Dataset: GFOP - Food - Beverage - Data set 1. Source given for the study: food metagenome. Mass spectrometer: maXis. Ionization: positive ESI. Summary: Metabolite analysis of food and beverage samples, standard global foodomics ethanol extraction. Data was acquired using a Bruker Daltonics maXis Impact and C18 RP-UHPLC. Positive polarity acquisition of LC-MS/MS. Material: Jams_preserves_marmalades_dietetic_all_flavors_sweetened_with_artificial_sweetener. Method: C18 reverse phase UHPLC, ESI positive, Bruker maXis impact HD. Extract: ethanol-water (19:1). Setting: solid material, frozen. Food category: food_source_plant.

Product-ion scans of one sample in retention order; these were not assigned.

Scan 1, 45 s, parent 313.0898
#m/z | intensità [%]
149.0190 | 3.67
151.0360 | 17.11
180.0869 | 4.32
185.0434 | 10.07
285.0931 | 2.99
313.0902 | 100.00

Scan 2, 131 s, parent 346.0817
#m/z | intensità [%]
119.0486 | 7.43
147.0440 | 100.00
148.0484 | 11.78
165.0540 | 33.57
185.0423 | 19.17
201.0072 | 8.43
219.0188 | 9.42
237.0310 | 6.91
239.0273 | 5.81
257.0316 | 5.65

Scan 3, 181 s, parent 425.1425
#m/z | intensità [%]
91.0556 | 3.90
225.1090 | 11.46
425.1426 | 100.00

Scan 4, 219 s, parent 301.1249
#m/z | intensità [%]
173.0251 | 10.79
201.0176 | 28.59
213.0191 | 12.24
229.0132 | 38.99
241.0136 | 11.29
247.0239 | 35.33
257.0087 | 91.99
258.0104 | 11.04
275.0170 | 78.76
285.0014 | 100.00

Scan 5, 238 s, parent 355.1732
#m/z | intensità [%]
86.0976 | 13.71
199.1797 | 6.59
203.0554 | 9.30
355.1737 | 100.00

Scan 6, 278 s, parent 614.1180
#m/z | intensità [%]
147.0446 | 100.00
148.0478 | 9.83
287.0558 | 29.66
308.0287 | 15.67
309.0359 | 16.37
325.0028 | 8.17
331.0793 | 36.13
343.0153 | 9.79
361.0252 | 32.10
379.0358 | 16.37

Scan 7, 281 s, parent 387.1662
#m/z | intensità [%]
139.0378 | 13.72
141.0883 | 4.16
155.0330 | 15.65
165.0560 | 11.15
207.1022 | 8.25
225.1125 | 100.00
226.1159 | 13.84

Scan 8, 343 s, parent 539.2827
#m/z | intensità [%]
104.1091 | 5.51
184.0734 | 100.00
185.0782 | 6.46
333.0791 | 83.15
334.0840 | 17.21
335.0944 | 85.64
336.0987 | 10.66
518.3226 | 14.97
519.3277 | 6.21
539.2820 | 55.32

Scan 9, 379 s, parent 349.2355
#m/z | intensità [%]
58.9624 | 4.93
93.0718 | 10.30
133.1020 | 7.49
145.1005 | 4.87
149.1335 | 4.99
233.1497 | 5.12
261.1816 | 7.06
349.2360 | 100.00

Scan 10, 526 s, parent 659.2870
#m/z | intensità [%]
365.1048 | 10.47
659.2870 | 100.00

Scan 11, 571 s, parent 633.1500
#m/z | intensità [%]
225.0467 | 3.40
267.0021 | 3.49
355.0722 | 8.29
356.0728 | 4.40
357.0695 | 6.22
633.1510 | 100.00

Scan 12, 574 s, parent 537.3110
#m/z | intensità [%]
184.8869 | 2.54
203.0541 | 6.21
281.2950 | 4.02
282.2802 | 10.84
365.1042 | 4.11
366.1067 | 2.24
537.3105 | 100.00

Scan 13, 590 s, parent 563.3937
#m/z | intensità [%]
203.0556 | 9.45
225.1121 | 10.86
281.2920 | 6.42
282.2771 | 17.52
310.3110 | 31.35
327.3378 | 8.23
365.1047 | 5.84
560.3972 | 7.53
560.5256 | 5.43
563.3907 | 100.00

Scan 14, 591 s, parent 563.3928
#m/z | intensità [%]
203.0533 | 6.31
225.1059 | 6.46
281.2959 | 9.85
282.2789 | 20.13
299.3019 | 4.35
310.3083 | 18.51
327.3449 | 6.41
365.1048 | 6.65
560.3770 | 5.07
563.3917 | 100.00

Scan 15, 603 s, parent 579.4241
#m/z | intensità [%]
203.0533 | 11.89
241.1414 | 7.93
339.2950 | 5.52
579.4238 | 100.00

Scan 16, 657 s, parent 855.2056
#m/z | intensità [%]
223.0636 | 7.86
299.0636 | 13.68
355.0696 | 43.53
356.0694 | 25.66
357.0686 | 19.62
359.0292 | 11.29
361.0264 | 10.13
371.1022 | 8.56
372.1013 | 9.43
855.2021 | 100.00

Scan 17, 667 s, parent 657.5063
#m/z | intensità [%]
319.2252 | 4.68
657.5041 | 100.00

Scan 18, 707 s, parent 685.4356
#m/z | intensità [%]
685.4355 | 100.00

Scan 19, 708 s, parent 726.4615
#m/z | intensità [%]
685.4360 | 100.00
686.4391 | 47.00
687.4424 | 10.79

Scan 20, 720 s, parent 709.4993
#m/z | intensità [%]
90.9779 | 4.67
641.5120 | 100.00
642.5126 | 38.38
643.5177 | 10.42
705.7960 | 4.93
706.1321 | 11.79
706.4690 | 9.63
707.4506 | 4.17

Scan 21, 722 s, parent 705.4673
#m/z | intensità [%]
641.5084 | 57.48
642.5162 | 7.76
690.1244 | 7.91
705.4658 | 100.00

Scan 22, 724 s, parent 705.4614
#m/z | intensità [%]
158.9659 | 6.29
226.9500 | 9.70
641.5180 | 10.01
642.5131 | 4.79
690.4592 | 5.73
705.4648 | 100.00

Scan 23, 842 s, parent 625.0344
#m/z | intensità [%]
477.9868 | 4.39
540.0026 | 10.44
558.0149 | 4.06
622.0255 | 100.00
623.0283 | 17.31
